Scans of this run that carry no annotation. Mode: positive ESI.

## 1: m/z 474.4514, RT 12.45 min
strong (>30%): 472.718 227.063
medium (5-30%): 472.558 471.556 358.149 341.142 337.014 335.273 293.294 231.046 201.048 159.043

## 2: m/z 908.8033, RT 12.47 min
strong (>30%): 906.007 904.998 363.101 227.060
medium (5-30%): 907.007 771.225 635.182 627.576 626.575 625.570 608.544 567.527 565.516 539.518 538.510 537.511 521.500 504.488 431.123 295.080 228.065 159.038

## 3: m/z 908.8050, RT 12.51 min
strong (>30%): 906.007 905.001 626.571 566.518 539.517 538.515 227.060
medium (5-30%): 907.010 771.222 635.181 625.565 607.552 567.527 565.515 540.524 522.510 520.503 504.489 499.138 431.123 295.079 159.039

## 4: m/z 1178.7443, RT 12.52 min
strong (>30%): 430.902 362.920 226.942
medium (5-30%): 1178.756 1135.788 1111.777 1110.759 1042.757 906.810 896.913 781.799 704.840 702.832 578.449 566.879 560.190 498.885 431.903 391.128 301.204 227.956 90.976

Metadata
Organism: Cyanobacteria
Instrument: maXis
Preparation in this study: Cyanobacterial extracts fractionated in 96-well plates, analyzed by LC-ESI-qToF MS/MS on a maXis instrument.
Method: LC-ESI-qToF MS/MS, maXis
Study: Cyanobacteria
